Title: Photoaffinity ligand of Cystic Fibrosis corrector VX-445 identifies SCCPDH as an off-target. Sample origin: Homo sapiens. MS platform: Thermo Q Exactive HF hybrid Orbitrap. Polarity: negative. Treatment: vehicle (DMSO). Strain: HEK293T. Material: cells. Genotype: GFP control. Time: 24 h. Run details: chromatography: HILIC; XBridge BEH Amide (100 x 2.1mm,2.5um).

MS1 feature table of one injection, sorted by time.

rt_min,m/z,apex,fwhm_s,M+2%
1.24,309.174,5.4e4,4,-
1.24,293.049,3.8e4,4,-
1.24,271.228,2.8e4,4,-
1.24,269.212,2.7e4,4,-
1.24,171.831,2.5e4,4,-
1.24,279.163,4.9e4,4,-
1.24,255.196,4.1e4,4,-
1.24,353.200,3.5e4,4,-
1.24,283.264,3.1e4,5,-
1.24,283.191,2.9e4,5,-
1.25,417.211,1.2e5,4,-
1.25,247.044,4.5e4,4,-
1.25,207.139,3.3e4,5,-
1.25,519.245,3.0e4,5,-
1.25,311.223,2.6e4,4,-
1.25,255.822,1.6e5,6,-
1.25,595.298,3.1e4,7,-
1.25,447.187,2.9e4,11,-
1.25,313.238,2.7e4,6,-
1.25,593.282,2.6e4,4,-
1.26,463.219,1.5e5,6,-
1.26,106.040,1.2e5,1,-
1.26,285.207,3.2e4,5,-
1.26,230.986,2.8e4,5,-
1.26,435.187,1.8e5,5,-
1.26,213.149,6.3e4,4,-
1.26,465.198,4.0e4,5,-
1.26,491.214,3.1e4,7,-
1.26,437.203,2.7e4,9,-
1.26,101.933,2.4e4,16,-
1.26,328.183,2.4e4,4,-
1.27,389.182,7.1e4,7,-
1.27,241.010,6.5e4,18,-
1.27,259.816,6.1e4,5,-
1.27,176.997,4.1e4,22,-
1.27,426.967,4.0e4,4,-
1.27,451.218,3.7e4,4,-
1.27,201.802,3.5e4,8,-
1.27,475.218,3.4e4,7,-
1.27,472.010,2.6e4,4,-
1.27,327.218,2.4e4,3,-
1.27,183.011,2.3e4,4,-
1.27,293.176,8.8e4,4,-
1.27,391.161,6.2e4,11,-
1.27,253.144,5.8e4,4,-
1.27,239.092,5.4e4,7,-
1.27,423.187,3.6e4,8,-
1.27,464.222,3.5e4,6,-
1.27,549.255,2.8e4,8,-
1.27,269.176,2.7e4,4,-
1.27,331.002,2.4e4,23,-
1.27,252.994,2.3e4,12,-
1.27,440.998,2.3e4,19,-
1.27,257.819,1.7e5,6,-
1.27,327.180,1.1e5,4,-
1.27,447.224,9.2e4,5,-
1.27,241.144,5.9e4,4,-
1.27,435.223,5.3e4,6,-
1.27,505.266,3.6e4,6,-
1.27,474.007,3.0e4,4,-
1.27,134.894,2.9e4,7,-
1.27,501.036,2.5e4,13,-
1.27,337.184,2.4e4,4,-
1.28,138.019,1.5e5,4,-
1.28,537.255,8.9e4,7,-
1.28,509.224,6.8e4,6,-
1.28,521.260,6.4e4,6,-
1.28,299.149,5.8e4,7,-
1.28,403.197,5.4e4,10,-
1.28,436.190,4.1e4,6,-
1.28,611.293,4.0e4,6,-
1.28,451.182,3.3e4,7,-
1.28,433.208,3.1e4,7,-
1.28,199.133,2.9e4,5,-
1.28,270.171,2.7e4,3,-
1.28,255.160,2.6e4,4,-
1.28,167.107,2.5e4,7,-
1.28,145.007,2.4e4,11,-
1.28,497.007,2.3e4,18,-
1.28,193.086,2.3e4,7,-
1.28,199.804,1.7e5,7,-
1.28,171.831,3.3e4,4,-
1.28,461.239,3.1e4,11,-
1.28,315.181,2.6e4,6,-
1.28,433.171,2.6e4,6,-
1.28,685.330,2.5e4,5,-
1.29,493.265,2.4e4,7,-
1.29,583.298,2.4e4,5,-
1.29,565.250,2.4e4,6,-
1.29,551.033,2.3e4,20,-
1.29,106.041,2.5e5,2,-
1.29,373.187,5.2e4,8,-
1.29,271.191,3.1e4,5,-
1.29,417.177,2.6e4,8,-
1.29,257.176,2.5e4,5,-
1.29,283.155,2.4e4,6,-
1.29,451.038,2.4e4,22,-
1.29,357.192,2.4e4,5,-
1.30,100.933,1.5e5,55,-
1.30,215.165,5.1e4,4,-
